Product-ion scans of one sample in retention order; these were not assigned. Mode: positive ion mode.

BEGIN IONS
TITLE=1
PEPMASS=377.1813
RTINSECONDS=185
217.8570 36
276.8921 32
319.1722 725
320.1758 118
321.1771 46
377.1772 999
END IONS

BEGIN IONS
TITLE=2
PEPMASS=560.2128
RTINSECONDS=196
83.0835 50
212.0915 33
385.0863 134
403.0957 999
404.0984 219
405.1013 48
END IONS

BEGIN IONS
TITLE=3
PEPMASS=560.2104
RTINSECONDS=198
126.0912 58
280.1406 40
385.0883 105
403.0949 999
404.0984 234
405.0995 53
406.1115 36
437.6753 41
511.1772 41
END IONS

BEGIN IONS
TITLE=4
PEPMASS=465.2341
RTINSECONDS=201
393.1411 8
407.2233 317
408.2300 55
409.2256 32
465.2309 999
END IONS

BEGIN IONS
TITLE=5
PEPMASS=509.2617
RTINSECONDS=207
70.0640 8
345.1542 7
407.2191 11
451.2526 260
452.2561 47
453.2565 20
454.2663 6
509.2564 999
END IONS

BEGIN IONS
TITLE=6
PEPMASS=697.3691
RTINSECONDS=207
288.9232 28
576.2595 13
576.8898 14
697.3604 999
END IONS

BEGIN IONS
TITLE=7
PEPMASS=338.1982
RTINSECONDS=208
150.0893 972
214.1087 958
266.8847 808
277.0989 999
294.9027 794
312.9134 849
331.2303 862
END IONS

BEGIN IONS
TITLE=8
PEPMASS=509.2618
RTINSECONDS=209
130.0646 17
285.1586 18
396.1525 27
407.2441 32
451.2477 207
452.2539 36
509.2569 999
END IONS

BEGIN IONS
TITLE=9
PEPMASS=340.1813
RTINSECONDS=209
120.0807 235
127.9066 275
149.0121 271
207.9397 235
252.0521 206
337.6725 286
340.1824 999
END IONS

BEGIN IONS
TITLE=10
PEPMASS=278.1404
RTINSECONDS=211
84.9604 191
139.0518 184
145.0167 157
152.0635 82
161.0639 212
163.0264 167
174.0726 106
181.0402 98
189.0432 220
190.0844 114
196.0847 148
205.0942 99
207.0518 355
221.0682 96
233.0699 535
234.1122 166
247.0829 85
251.0787 232
256.1240 215
259.0833 116
265.0926 114
278.1365 999
END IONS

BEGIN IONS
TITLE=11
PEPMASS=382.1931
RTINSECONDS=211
89.0589 52
246.9381 63
357.6721 60
379.6721 58
382.1893 999
END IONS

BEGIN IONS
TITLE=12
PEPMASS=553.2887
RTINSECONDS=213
86.0971 6
129.1008 9
334.0412 7
385.9997 6
451.2451 11
495.2793 187
496.2824 33
553.2817 999
END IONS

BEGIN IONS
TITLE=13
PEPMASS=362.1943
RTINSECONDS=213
136.1105 154
219.1016 159
258.0125 159
338.9042 229
359.6872 154
362.1942 999
END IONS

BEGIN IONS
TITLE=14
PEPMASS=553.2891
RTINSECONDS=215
326.1216 28
389.9262 32
391.0558 35
395.3243 35
397.0772 30
495.2740 168
496.1980 40
496.2890 50
532.2704 71
533.2691 58
551.3033 33
553.2844 999
END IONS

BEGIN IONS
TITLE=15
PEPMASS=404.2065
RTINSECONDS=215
89.0585 68
250.0884 33
401.1954 98
404.2017 999
END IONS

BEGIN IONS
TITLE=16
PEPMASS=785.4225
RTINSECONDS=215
785.4159 999
END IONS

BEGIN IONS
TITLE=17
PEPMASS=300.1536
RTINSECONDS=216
141.0231 86
161.0653 172
163.0278 106
181.0374 104
183.0799 70
189.0425 102
207.0524 127
221.0680 99
233.0673 386
240.1075 89
247.0867 85
251.0806 338
256.1248 153
259.0871 54
277.0938 236
278.1013 79
278.1371 131
291.1079 125
300.1510 999
END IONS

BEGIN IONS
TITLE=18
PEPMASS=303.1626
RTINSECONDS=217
158.9995 474
180.0993 999
216.0958 342
270.9342 457
282.9074 377
END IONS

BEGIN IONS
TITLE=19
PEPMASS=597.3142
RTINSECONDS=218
244.0975 9
539.3024 101
540.3201 12
541.3171 11
597.3086 999
END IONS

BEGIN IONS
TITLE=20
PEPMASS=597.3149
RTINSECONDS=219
439.1018 17
539.3049 123
540.3064 32
541.3046 11
597.3091 999
END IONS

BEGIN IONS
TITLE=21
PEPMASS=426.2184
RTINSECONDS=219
220.9328 20
331.2123 19
349.1438 19
382.1314 19
423.2027 44
423.7028 47
424.2055 31
424.7076 22
426.2146 999
END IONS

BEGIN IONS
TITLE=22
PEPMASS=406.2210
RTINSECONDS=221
267.1198 46
318.8588 51
406.2181 999
END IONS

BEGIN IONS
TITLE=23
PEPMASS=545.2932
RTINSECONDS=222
309.1896 40
350.8889 38
430.8872 35
494.4547 35
542.2772 84
542.7774 53
545.2861 999
END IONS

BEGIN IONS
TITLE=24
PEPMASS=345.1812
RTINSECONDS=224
163.0260 490
183.0945 314
189.0440 717
207.0558 574
233.0697 999
251.0793 426
259.0872 333
297.1539 287
322.1611 389
END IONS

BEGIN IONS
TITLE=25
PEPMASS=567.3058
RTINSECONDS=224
133.0833 45
177.1166 32
371.9417 25
395.1493 26
544.5770 26
553.1546 31
564.2913 170
564.7945 85
565.2987 35
567.2993 999
END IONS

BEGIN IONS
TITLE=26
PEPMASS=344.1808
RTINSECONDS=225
89.0599 81
103.0746 69
180.0992 39
189.0435 108
190.0875 38
214.9146 43
218.0993 70
233.0693 85
251.0817 121
256.0951 34
256.1279 54
277.0939 110
284.1301 50
303.1133 77
322.1647 191
327.1701 63
344.1762 999
END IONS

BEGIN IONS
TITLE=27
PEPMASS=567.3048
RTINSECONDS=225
133.0854 39
263.1411 22
518.9222 25
522.1113 30
564.2953 166
564.7875 78
565.2964 104
567.2996 999
END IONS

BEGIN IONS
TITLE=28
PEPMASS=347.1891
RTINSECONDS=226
232.0623 67
344.6783 349
345.1796 69
347.1852 999
END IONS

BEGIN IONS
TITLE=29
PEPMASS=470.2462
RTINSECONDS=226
316.1652 47
343.1917 60
347.1676 55
348.1854 59
467.7308 117
470.2401 999
END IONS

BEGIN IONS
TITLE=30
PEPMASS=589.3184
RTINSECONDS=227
89.0603 22
133.0839 31
437.2320 21
554.0803 14
586.3014 121
586.8046 75
587.3061 52
587.8117 22
589.3118 999
END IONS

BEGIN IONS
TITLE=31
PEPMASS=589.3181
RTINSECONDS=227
72.0823 16
133.0879 19
177.1108 11
183.1171 12
239.1428 14
305.1616 15
396.6767 12
445.4418 11
472.8704 15
477.8303 13
509.8819 14
558.0187 13
586.0374 13
586.3049 202
586.8080 62
587.3015 66
587.8050 15
589.3115 999
END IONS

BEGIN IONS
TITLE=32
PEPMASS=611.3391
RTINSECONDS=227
133.0837 60
177.1130 88
430.8723 87
470.2658 132
471.2661 53
487.2535 59
530.8310 50
592.3082 63
608.3167 265
608.8179 137
609.3160 193
611.3379 999
END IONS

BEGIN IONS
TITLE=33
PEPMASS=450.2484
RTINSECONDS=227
265.1563 46
293.1194 44
355.1284 54
365.1682 41
385.0694 50
408.9613 50
447.7318 53
448.2274 129
450.2446 999
END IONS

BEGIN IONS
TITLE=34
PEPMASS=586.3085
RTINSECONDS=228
89.0564 560
133.0866 405
180.0997 283
481.8588 283
489.9513 312
522.5527 278
583.3275 999
584.3296 390
END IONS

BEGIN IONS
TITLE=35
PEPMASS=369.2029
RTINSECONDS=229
212.0934 15
317.9942 17
320.9084 15
335.1314 17
361.8875 18
366.1872 19
366.6879 87
367.0858 16
367.1902 28
369.1978 999
END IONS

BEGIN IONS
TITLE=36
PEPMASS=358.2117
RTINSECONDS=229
89.0586 739
103.0748 999
133.0849 479
147.1023 310
151.0880 132
177.1117 332
220.9501 120
269.0534 136
301.1615 182
END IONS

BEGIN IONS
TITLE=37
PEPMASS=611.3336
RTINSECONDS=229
89.0569 21
133.0862 41
177.1129 12
217.1120 11
261.1275 16
287.1487 17
375.2107 14
415.2565 11
470.2619 18
496.8651 12
608.3183 146
608.8148 79
609.3242 47
611.3244 999
END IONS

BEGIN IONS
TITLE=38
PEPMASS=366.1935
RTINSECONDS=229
89.0574 74
103.0776 83
133.0814 72
173.1013 107
247.0851 69
251.0802 84
277.0938 56
304.9496 64
344.1783 174
366.1901 999
END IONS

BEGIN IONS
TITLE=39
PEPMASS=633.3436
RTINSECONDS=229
133.0857 86
177.1107 47
243.1248 56
343.1639 54
344.1756 178
437.2437 50
469.2560 108
477.7916 51
512.2346 111
525.9985 45
622.3276 47
630.3400 132
630.8361 94
633.3391 999
END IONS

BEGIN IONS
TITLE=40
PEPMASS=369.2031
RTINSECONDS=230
274.8942 890
289.9267 999
306.1252 921
END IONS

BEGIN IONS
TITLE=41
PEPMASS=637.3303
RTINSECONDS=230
343.1640 391
344.1725 999
345.1766 220
346.1831 24
469.2566 271
470.2608 77
512.2379 152
513.2422 92
633.8434 45
634.3423 65
634.8463 36
637.3244 480
END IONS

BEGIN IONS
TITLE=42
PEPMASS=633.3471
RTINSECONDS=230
133.0836 256
177.1116 181
201.1103 144
287.1443 151
343.1694 448
344.1706 850
345.1542 160
424.1569 162
468.2452 151
469.2614 999
470.2659 482
477.0985 130
482.2321 139
512.2403 713
519.4778 162
571.8433 132
630.3250 908
630.8329 768
631.8341 276
END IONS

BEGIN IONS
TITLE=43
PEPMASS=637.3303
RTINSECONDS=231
91.0467 22
126.0882 27
133.0834 23
219.1060 30
289.1066 25
343.1661 327
344.1736 999
345.1770 295
346.1873 31
468.2509 23
469.2591 262
470.2526 33
510.2227 45
512.2369 243
513.2435 50
633.3375 106
633.6465 25
633.8392 563
634.3418 406
634.8453 82
635.3317 60
637.3230 575
END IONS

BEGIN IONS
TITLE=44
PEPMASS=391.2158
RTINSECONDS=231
149.0251 12
260.2126 13
293.1486 12
313.1010 15
314.1053 19
355.1146 31
356.1201 19
366.6881 19
388.2050 29
388.7090 92
389.1999 23
391.2131 999
END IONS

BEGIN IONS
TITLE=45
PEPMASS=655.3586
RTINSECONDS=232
125.0614 57
133.0862 181
186.0846 48
316.1034 53
320.2022 61
349.1822 62
517.6303 47
536.9730 63
622.0395 58
652.3481 141
652.8440 85
653.3422 62
655.3489 999
END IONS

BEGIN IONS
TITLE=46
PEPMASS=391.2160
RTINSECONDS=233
158.9957 27
214.9239 24
303.0946 23
310.0487 21
313.1076 29
334.0639 23
385.0520 57
388.2121 31
388.7097 58
389.2000 21
391.2114 999
END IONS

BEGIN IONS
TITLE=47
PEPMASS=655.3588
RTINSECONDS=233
89.0577 14
131.0699 14
133.0852 88
177.1113 21
220.9416 13
287.1447 16
327.1717 11
331.1807 19
371.2287 14
394.2125 12
419.2143 13
569.3192 10
622.0289 14
642.7482 10
644.3611 16
645.3681 16
652.3463 136
652.8443 120
653.3438 60
653.8536 20
655.3503 999
END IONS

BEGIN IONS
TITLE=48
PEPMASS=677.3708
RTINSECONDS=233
89.0601 94
133.0854 37
134.0897 39
177.1112 84
283.1725 55
585.9553 37
611.3146 41
674.3546 213
674.8646 62
677.3663 999
END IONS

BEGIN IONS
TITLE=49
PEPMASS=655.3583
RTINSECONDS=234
87.0456 14
133.0849 58
175.1033 12
177.1095 23
287.1548 13
305.1604 19
393.2119 17
411.2227 10
486.6816 11
507.2743 17
513.6082 12
556.0695 12
652.3426 112
652.8377 84
653.3425 46
655.3508 999
END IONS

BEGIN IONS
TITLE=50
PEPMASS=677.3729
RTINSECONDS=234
89.0599 53
133.0854 125
227.1429 28
327.2036 29
371.2351 36
531.0251 30
673.2747 31
674.3581 108
674.8585 169
675.3511 71
677.3638 999
END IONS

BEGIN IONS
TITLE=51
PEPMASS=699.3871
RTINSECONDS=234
288.9250 36
419.2151 42
475.1597 37
644.0077 77
696.2946 45
696.3662 181
696.8658 141
697.3699 40
697.8795 54
699.3770 999
END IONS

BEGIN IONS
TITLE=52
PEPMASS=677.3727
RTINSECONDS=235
89.0586 37
133.0890 29
177.1094 15
195.0347 9
195.1254 11
199.0972 9
228.1361 8
230.1166 10
261.1319 11
331.1751 14
349.1841 8
375.2081 13
415.1957 8
525.2899 12
586.8737 11
666.3685 8
666.8859 16
674.3555 122
674.8585 82
675.3589 50
675.8607 18
677.3646 999
END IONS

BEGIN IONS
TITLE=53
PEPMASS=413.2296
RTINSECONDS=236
153.0854 19
185.1314 30
228.1116 22
410.2157 21
410.7165 44
411.2201 25
413.2255 999
END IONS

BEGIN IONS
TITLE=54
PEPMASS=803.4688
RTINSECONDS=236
583.9545 23
622.0286 25
688.9951 24
803.4636 999
END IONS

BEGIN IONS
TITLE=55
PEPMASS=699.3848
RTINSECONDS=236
99.9896 49
133.0847 193
177.1122 77
239.1531 54
283.1747 89
327.2002 68
643.8646 54
644.0121 248
696.3716 334
696.8675 107
699.3775 999
END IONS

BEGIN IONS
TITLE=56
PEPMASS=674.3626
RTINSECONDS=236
89.0576 121
133.0850 333
177.1121 150
224.0896 73
226.9442 87
305.1617 84
311.0822 80
394.2085 76
623.0325 80
666.8782 84
671.3842 86
672.3928 99
674.3553 999
END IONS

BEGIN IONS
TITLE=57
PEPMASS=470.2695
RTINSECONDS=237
70.0639 37
83.0836 32
95.0821 38
126.0907 122
156.0730 27
166.0855 120
178.0867 28
180.1043 56
251.0051 30
272.1491 49
285.1556 41
344.1762 63
345.1799 999
346.1815 217
470.2639 464
END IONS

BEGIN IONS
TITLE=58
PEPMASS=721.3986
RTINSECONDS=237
177.1162 44
393.2057 44
718.3746 213
718.8901 78
719.3804 68
719.8741 62
721.3951 999
END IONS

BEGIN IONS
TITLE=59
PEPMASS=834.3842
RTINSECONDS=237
180.1015 999
181.1024 70
305.1850 310
306.1864 83
307.1903 22
530.1944 280
531.1886 41
834.3729 44
END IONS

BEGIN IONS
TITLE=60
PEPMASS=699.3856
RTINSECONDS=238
89.0578 22
133.0854 41
134.0888 11
177.1130 20
188.1064 15
225.1256 13
243.1258 25
265.1563 10
283.1689 13
287.1501 12
321.1842 10
459.2794 11
614.9612 12
627.1400 10
644.0129 39
646.2748 11
689.3902 10
696.3666 88
696.8709 98
697.3712 73
697.8614 21
699.3781 999
END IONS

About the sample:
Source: Homo sapiens
Mass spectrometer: maXis
Preparation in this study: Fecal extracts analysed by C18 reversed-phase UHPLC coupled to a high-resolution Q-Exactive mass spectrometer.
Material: feces
Clinical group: ulcerative colitis
Title: IBD Severity Part 2 Human Samples
Keywords: Human, IBD, Fecal, Serum
Accession: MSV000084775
